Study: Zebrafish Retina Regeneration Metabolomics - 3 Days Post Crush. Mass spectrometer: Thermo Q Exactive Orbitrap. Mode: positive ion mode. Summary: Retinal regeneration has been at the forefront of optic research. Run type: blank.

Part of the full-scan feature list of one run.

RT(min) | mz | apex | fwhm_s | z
14.21 | 310.235 | 3.8e4 | 14 | -
14.23 | 642.342 | 4.3e4 | 48 | -
14.25 | 610.183 | 2.8e4 | 7 | -
14.25 | 150.091 | 2.6e4 | 13 | -
14.25 | 115.131 | 2.6e4 | 12 | -
14.27 | 233.190 | 2.8e4 | 15 | -
14.28 | 127.075 | 4.9e4 | 35 | -
14.28 | 327.078 | 2.6e4 | 14 | -
14.30 | 236.173 | 3.9e4 | 34 | -
14.30 | 217.112 | 3.9e4 | 14 | -
14.30 | 537.165 | 3.9e4 | 20 | -
14.30 | 212.100 | 3.6e4 | 12 | -
14.30 | 192.998 | 3.1e4 | 5 | -
14.30 | 240.232 | 3.1e4 | 14 | -
14.32 | 106.065 | 3.6e4 | 9 | -
14.32 | 371.315 | 3.4e4 | 14 | -
14.34 | 139.050 | 4.1e4 | 90 | -
14.34 | 200.164 | 3.1e4 | 27 | -
14.34 | 145.954 | 3.1e4 | 22 | -
14.34 | 109.078 | 2.8e4 | 8 | -
14.34 | 211.133 | 2.8e4 | 8 | -
14.35 | 137.096 | 3.7e4 | 10 | -
14.35 | 201.123 | 3.6e4 | 7 | -
14.35 | 126.022 | 3.5e4 | 81 | -
14.35 | 227.163 | 3.3e4 | 16 | -
14.35 | 271.227 | 2.9e4 | 10 | -
14.35 | 113.133 | 2.9e4 | 6 | -
14.37 | 198.222 | 4.6e4 | 30 | -
14.37 | 213.148 | 3.5e4 | 21 | -
14.37 | 269.174 | 3.4e4 | 19 | -
14.37 | 205.159 | 3.1e4 | 14 | -
14.37 | 291.253 | 3.0e4 | 9 | -
14.37 | 206.190 | 2.6e4 | 9 | -
14.39 | 185.117 | 5.2e4 | 13 | -
14.39 | 306.272 | 3.5e4 | 23 | -
14.39 | 196.170 | 3.1e4 | 9 | -
14.39 | 108.083 | 2.8e4 | 4 | -
14.41 | 550.217 | 3.6e4 | 13 | -
14.41 | 264.253 | 3.4e4 | 14 | -
14.41 | 234.178 | 3.0e4 | 12 | -
14.42 | 180.175 | 3.6e4 | 16 | -
14.42 | 158.118 | 3.5e4 | 31 | -
14.44 | 118.065 | 2.5e4 | 9 | -
14.46 | 328.011 | 4.5e4 | 60 | -
14.46 | 224.149 | 3.5e4 | 25 | -
14.46 | 366.040 | 3.4e4 | 13 | -
14.46 | 106.065 | 3.1e4 | 13 | -
14.46 | 298.082 | 3.0e4 | 12 | -
14.46 | 187.096 | 2.7e4 | 12 | -
14.47 | 131.070 | 4.2e4 | 40 | -
14.47 | 238.216 | 3.8e4 | 14 | -
14.47 | 217.159 | 3.2e4 | 21 | -
14.49 | 239.200 | 3.3e4 | 21 | -
14.49 | 377.326 | 2.5e4 | 6 | -
14.51 | 138.103 | 4.0e4 | 10 | -
14.51 | 136.073 | 3.2e4 | 47 | -
14.53 | 174.992 | 4.0e4 | 85 | -
14.54 | 108.083 | 2.9e4 | 7 | -
14.56 | 448.337 | 3.8e4 | 16 | -
14.56 | 244.227 | 3.1e4 | 22 | -
14.56 | 213.148 | 3.0e4 | 10 | -
14.56 | 192.998 | 2.9e4 | 12 | -
14.60 | 337.314 | 3.8e4 | 9 | -
14.60 | 240.232 | 2.8e4 | 18 | -
14.61 | 222.185 | 3.9e4 | 23 | -
14.61 | 277.910 | 3.4e4 | 13 | -
14.61 | 211.133 | 2.7e4 | 9 | -
14.63 | 170.154 | 2.8e4 | 18 | -
14.65 | 213.148 | 4.0e4 | 17 | -
14.65 | 330.008 | 3.6e4 | 44 | -
14.65 | 183.174 | 3.5e4 | 18 | -
14.65 | 214.253 | 3.0e4 | 12 | -
14.67 | 310.235 | 3.6e4 | 23 | -
14.68 | 199.133 | 3.8e4 | 24 | -
14.68 | 161.165 | 3.1e4 | 13 | -
14.68 | 302.269 | 3.0e4 | 6 | -
14.70 | 271.227 | 3.5e4 | 6 | -
14.70 | 244.191 | 3.3e4 | 17 | -
14.70 | 388.254 | 3.1e4 | 14 | -
14.75 | 225.110 | 3.5e4 | 5 | -
14.75 | 109.065 | 3.3e4 | 13 | -
14.75 | 239.200 | 3.1e4 | 9 | -
14.77 | 345.181 | 3.9e4 | 25 | -
14.77 | 85.065 | 3.7e4 | 46 | -
14.77 | 187.133 | 3.1e4 | 27 | -
14.77 | 292.220 | 2.8e4 | 9 | -
14.79 | 198.185 | 4.0e4 | 29 | -
14.81 | 299.258 | 3.1e4 | 20 | -
14.81 | 99.117 | 2.8e4 | 6 | -
14.82 | 137.096 | 3.4e4 | 23 | -
14.84 | 162.058 | 3.3e4 | 18 | -
14.86 | 130.123 | 3.7e4 | 38 | -
14.86 | 190.902 | 3.4e4 | 9 | -
14.88 | 222.185 | 3.6e4 | 8 | -
14.88 | 142.086 | 3.5e4 | 12 | -
14.88 | 121.065 | 3.3e4 | 44 | -
14.88 | 217.159 | 3.2e4 | 12 | -
14.89 | 106.065 | 3.5e4 | 14 | -
14.89 | 139.050 | 3.2e4 | 5 | -
